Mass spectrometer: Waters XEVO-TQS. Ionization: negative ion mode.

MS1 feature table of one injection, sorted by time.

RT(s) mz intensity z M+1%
420 457.023 5.8e6 - -
420 131.046 5.5e6 - -
420 130.726 5.3e6 - -
420 94.872 5.2e6 - -
420 130.662 5.1e6 - -
420 214.722 5.1e6 - -
420 230.471 4.8e6 - -
420 214.466 4.6e6 - -
420 70.415 4.6e6 - -
420 268.754 4.2e6 - -
420 309.149 4.1e6 - -
420 95.128 4.0e6 - -
420 94.552 3.4e6 - -
420 308.573 3.2e6 - -
420 115.552 3.1e6 - -
420 215.234 3.0e6 - -
420 308.509 3.0e6 - -
420 456.383 2.6e6 - -
420 214.338 2.0e6 - -
420 215.298 1.9e6 - -
420 292.761 1.9e6 - -
420 292.697 1.3e6 - -
420 265.425 1.2e6 - -
423 253.326 1.2e7 - -
423 252.365 1.1e7 - -
423 174.453 1.0e7 - -
423 270.867 1.0e7 - -
423 192.891 9.7e6 - -
423 230.919 9.6e6 - -
423 175.285 9.3e6 - -
423 192.955 8.9e6 - -
423 457.151 8.7e6 - -
423 192.827 8.6e6 - -
423 230.727 8.1e6 - -
423 116.128 7.9e6 - -
423 192.635 7.6e6 - -
423 193.083 7.4e6 - -
423 270.803 7.4e6 - -
423 116.192 7.4e6 - -
423 384.816 7.1e6 - -
423 270.739 6.9e6 - -
423 253.454 6.9e6 - -
423 270.674 6.9e6 - -
423 270.611 6.9e6 - -
423 253.390 6.8e6 - -
423 385.008 6.6e6 - -
423 268.882 6.6e6 - -
423 456.575 6.5e6 - -
423 192.763 6.3e6 - -
423 384.623 6.2e6 - -
423 174.389 6.1e6 - -
423 115.872 6.0e6 - -
423 368.492 5.8e6 - -
423 270.995 5.5e6 - -
423 368.556 5.5e6 - -
423 385.200 5.4e6 - -
423 115.680 5.4e6 - -
423 268.626 5.3e6 - -
423 115.616 5.3e6 - -
423 253.966 5.3e6 - -
423 384.752 5.2e6 - -
423 270.931 5.2e6 - -
423 253.774 5.1e6 - -
423 270.418 5.1e6 - -
423 254.030 5.0e6 - -
423 95.064 5.0e6 - -
423 269.074 4.9e6 - -
423 369.068 4.8e6 - -
423 269.010 4.8e6 - -
423 369.004 4.6e6 - -
423 384.367 4.6e6 - -
423 270.546 4.5e6 - -
423 368.812 4.5e6 - -
423 384.431 4.5e6 - -
423 269.138 4.4e6 - -
423 384.944 4.4e6 - -
423 94.744 4.4e6 - -
423 253.902 4.4e6 - -
423 368.620 4.4e6 - -
423 253.838 4.4e6 - -
423 192.507 4.3e6 - -
423 390.833 4.3e6 - -
423 270.354 4.2e6 - -
423 268.690 4.2e6 - -
423 175.989 4.2e6 - -
423 385.072 4.1e6 - -
423 368.940 4.1e6 - -
423 253.646 4.0e6 - -
423 94.616 3.9e6 - -
423 253.582 3.7e6 - -
423 384.880 3.6e6 - -
423 309.021 3.6e6 - -
423 231.303 3.6e6 - -
423 174.325 3.5e6 - -
423 254.158 3.4e6 - -
423 271.251 3.4e6 - -
423 290.776 3.3e6 - -
423 268.370 3.3e6 - -
423 308.893 3.2e6 - -
423 252.301 3.2e6 - -
423 309.085 3.0e6 - -
423 95.320 3.0e6 - -
423 192.443 3.0e6 - -
423 368.428 3.0e6 - -
423 308.765 2.9e6 - -
423 230.407 2.9e6 - -
423 231.367 2.8e6 - -
423 94.488 2.7e6 - -
423 290.456 2.7e6 - -
423 269.266 2.7e6 - -
423 265.105 2.6e6 - -
423 175.477 2.6e6 - -
423 385.264 2.6e6 - -
423 210.881 2.6e6 - -
423 368.876 2.6e6 - -
423 264.913 2.2e6 - -
423 233.031 2.1e6 - -
423 233.224 2.0e6 - -
423 265.169 1.9e6 - -
423 131.366 1.9e6 - -
423 176.950 1.8e6 - -
423 265.233 1.6e6 - -
423 308.445 1.5e6 - -
423 370.988 1.2e6 - -
425 254.670 4.8e6 - -
425 254.414 2.8e6 - -
425 292.825 2.4e6 - -
425 264.785 2.1e6 - -
425 196.796 1.9e6 - -
425 264.721 1.8e6 - -
428 254.990 8.5e6 - -
428 254.926 8.0e6 - -
428 254.798 7.9e6 - -
428 254.606 7.1e6 - -
428 255.182 6.9e6 - -
428 255.118 6.7e6 - -
428 254.862 6.5e6 - -
428 255.246 6.1e6 - -
428 254.734 5.8e6 - -
428 254.542 5.3e6 - -
428 254.478 4.0e6 - -
431 117.921 1.1e7 - -
431 117.793 1.1e7 - -
431 257.359 9.3e6 - -
431 272.851 5.4e6 - -
431 272.787 4.8e6 - -
431 272.659 4.8e6 - -
431 216.899 4.8e6 - -
431 273.043 4.2e6 - -
431 217.219 3.4e6 - -
431 273.107 3.3e6 - -
431 272.979 3.2e6 - -
431 272.723 3.2e6 - -
431 118.881 3.1e6 - -
431 119.009 3.1e6 - -
431 119.073 3.0e6 - -
431 272.595 3.0e6 - -
431 216.450 2.9e6 - -
431 258.063 2.7e6 - -
431 216.386 2.3e6 - -
431 198.973 2.3e6 - -
431 265.297 1.9e6 - -
431 273.235 1.9e6 - -
431 295.001 1.4e6 - -
431 294.681 1.3e6 - -
431 498.951 1.2e6 - -
431 123.875 1.0e6 - -
433 217.091 4.2e6 - -
433 118.753 3.2e6 - -
433 216.578 3.0e6 - -
433 256.334 2.7e6 - -
433 61.899 2.0e6 - -
433 279.125 1.5e6 - -
433 124.003 1.4e6 - -
433 217.347 1.1e6 - -
433 202.238 1.1e6 - -
433 278.997 9.9e5 - -
436 217.027 4.8e6 - -
436 216.514 3.1e6 - -
436 258.191 1.4e6 - -
436 279.189 9.9e5 - -
439 257.295 1.3e7 - -
439 118.113 1.3e7 - -
439 98.650 1.3e7 - -
439 118.241 1.2e7 - -
439 117.729 1.2e7 - -
439 98.586 1.0e7 - -
439 99.290 1.0e7 - -
439 98.522 9.3e6 - -
439 117.665 8.9e6 - -
439 117.601 8.9e6 - -
439 118.305 8.6e6 - -
439 256.398 7.8e6 - -
439 98.458 6.6e6 - -
439 257.423 5.4e6 - -
439 99.354 4.7e6 - -
439 118.945 4.6e6 - -
439 272.531 4.3e6 - -
439 74.000 3.6e6 - -
439 257.487 3.3e6 - -
439 257.935 3.3e6 - -
439 119.137 3.1e6 - -
439 74.192 3.0e6 - -
439 74.128 2.5e6 - -
439 273.171 2.4e6 - -
439 119.265 2.4e6 - -
439 118.817 2.3e6 - -
439 73.744 2.3e6 - -
439 73.872 2.3e6 - -
439 257.743 2.3e6 - -
439 73.936 2.1e6 - -
439 257.807 1.9e6 - -
439 118.497 1.8e6 - -
439 119.329 1.7e6 - -
439 278.677 1.6e6 - -
439 74.256 1.5e6 - -
439 198.781 1.2e6 - -
441 140.713 1.4e6 - -
444 147.051 4.1e6 - -
444 61.835 2.4e6 - -
444 61.579 1.8e6 - -
444 178.742 1.7e6 - -
444 146.987 1.7e6 - -
444 194.619 1.6e6 - -
444 61.643 1.5e6 - -
444 200.894 1.4e6 - -
444 450.237 1.1e6 - -
444 138.728 1.1e6 - -
444 198.845 8.2e5 - -
446 450.430 2.1e6 - -
446 201.150 1.8e6 - -
446 478.275 1.7e6 - -
446 478.211 1.5e6 - -
449 134.631 4.2e6 - -
449 305.180 2.2e6 - -
449 175.029 2.0e6 - -
449 175.157 1.8e6 - -
449 289.496 1.6e6 - -
449 293.017 1.6e6 - -
449 132.134 1.4e6 - -
452 290.392 1.3e7 - -
452 288.792 1.3e7 - -
452 134.311 1.2e7 - -
452 288.984 1.2e7 - -
452 288.664 1.2e7 - -
452 288.920 1.2e7 - -
452 276.308 1.1e7 - -
452 288.535 1.1e7 - -
452 70.927 1.1e7 - -
452 70.799 1.1e7 - -
452 309.469 1.1e7 - -
452 70.991 1.1e7 - -
452 288.728 1.1e7 - -
452 89.110 1.0e7 - -
452 71.055 1.0e7 - -
452 309.789 9.8e6 - -
452 311.070 9.8e6 - -
452 311.005 9.8e6 - -
452 309.725 9.7e6 - -
452 386.928 9.5e6 - -
452 88.598 9.2e6 - -
452 70.863 8.5e6 - -
452 309.853 8.4e6 - -
452 71.247 8.4e6 - -
452 71.183 8.4e6 - -
452 70.607 8.4e6 - -
452 70.671 8.3e6 - -
452 89.174 8.3e6 - -
452 88.790 8.2e6 - -
452 70.543 8.1e6 - -
452 70.735 7.8e6 - -
452 310.877 7.7e6 - -
452 309.661 7.6e6 - -
452 134.759 7.4e6 - -
452 114.400 7.4e6 - -
452 88.918 7.3e6 - -
452 88.982 7.3e6 - -
452 276.372 7.1e6 - -
452 310.493 7.0e6 - -
452 134.823 6.9e6 - -
452 311.198 6.7e6 - -
452 88.662 6.7e6 - -
452 386.544 6.6e6 - -
452 134.951 6.6e6 - -
452 386.672 6.6e6 - -
452 134.375 6.4e6 - -
452 135.207 6.4e6 - -
452 310.429 6.4e6 - -
452 88.854 6.3e6 - -
452 89.238 6.2e6 - -
452 135.079 6.0e6 - -
452 89.046 5.9e6 - -
452 288.407 5.9e6 - -
452 88.726 5.9e6 - -
452 134.887 5.8e6 - -
452 386.864 5.8e6 - -
452 89.302 5.7e6 - -
452 276.948 5.6e6 - -
452 134.695 5.6e6 - -
452 386.992 5.4e6 - -
452 276.756 5.4e6 - -
452 276.692 5.3e6 - -
452 276.884 5.0e6 - -
452 88.534 5.0e6 - -
452 387.120 4.9e6 - -
452 387.248 4.8e6 - -
452 277.076 4.8e6 - -
452 71.311 4.6e6 - -
452 387.184 4.6e6 - -
452 135.271 4.5e6 - -
452 276.820 4.4e6 - -
452 277.204 4.0e6 - -
452 134.503 3.6e6 - -
452 288.343 3.5e6 - -
452 277.140 3.4e6 - -
452 311.390 3.4e6 - -
452 276.564 3.4e6 - -
452 134.567 3.2e6 - -
452 135.335 3.0e6 - -
452 289.432 2.8e6 - -
452 115.872 2.8e6 - -
452 305.052 2.7e6 - -
452 88.470 2.6e6 - -
452 304.988 2.4e6 - -
452 387.312 2.4e6 - -
452 312.030 2.3e6 - -
452 277.332 2.2e6 - -
452 174.773 2.2e6 - -
452 174.965 2.1e6 - -
452 160.944 2.1e6 - -
452 115.680 2.0e6 - -
452 311.454 1.9e6 - -
452 115.744 1.9e6 - -
452 116.128 1.9e6 - -
452 116.256 1.4e6 - -
454 310.621 1.2e7 - -
454 309.981 1.2e7 - -
454 288.471 1.1e7 - -
454 291.288 1.0e7 - -
454 310.685 1.0e7 - -
454 310.109 9.8e6 - -
454 386.608 9.7e6 - -
454 71.119 9.6e6 - -
454 310.941 9.5e6 - -
454 310.557 8.7e6 - -
454 135.143 7.8e6 - -
454 132.326 7.0e6 - -
454 276.436 6.3e6 - -
454 277.012 6.2e6 - -
454 311.133 6.0e6 - -
454 276.500 5.8e6 - -
454 135.015 5.6e6 - -
454 311.262 5.5e6 - -
454 289.368 5.4e6 - -
454 116.000 4.5e6 - -
454 276.628 4.5e6 - -
454 70.479 4.1e6 - -
454 116.064 3.7e6 - -
454 134.439 3.6e6 - -
454 304.668 2.8e6 - -
454 161.264 2.7e6 - -
454 160.816 2.6e6 - -
454 89.366 2.3e6 - -
454 161.136 2.2e6 - -
454 304.860 2.1e6 - -
454 305.116 2.0e6 - -
454 438.907 1.9e6 - -
457 174.645 3.3e6 - -
457 304.604 1.8e6 - -
457 449.789 1.1e6 - -
462 141.161 2.7e6 - -
462 141.097 2.0e6 - -
462 140.841 1.7e6 - -
462 252.941 1.5e6 - -
462 231.047 1.1e6 - -
465 95.192 3.4e6 - -
465 200.958 3.0e6 - -
465 282.646 1.5e6 - -
465 140.777 1.4e6 - -
465 477.891 1.2e6 - -
465 478.147 1.2e6 - -
468 332.067 3.4e6 - -
468 331.939 3.3e6 - -
468 332.131 3.0e6 - -
468 331.683 2.4e6 - -
468 178.550 2.2e6 - -
468 141.033 2.2e6 - -
468 331.427 2.0e6 - -
468 331.363 1.8e6 - -
468 140.905 1.7e6 - -
468 140.713 1.5e6 - -
468 450.237 1.5e6 - -
468 449.981 1.3e6 - -
468 332.259 1.3e6 - -
468 450.045 1.0e6 - -
470 331.747 3.7e6 - -
470 331.619 2.6e6 - -
470 331.811 2.6e6 - -
470 164.593 2.3e6 - -
470 119.265 1.8e6 - -
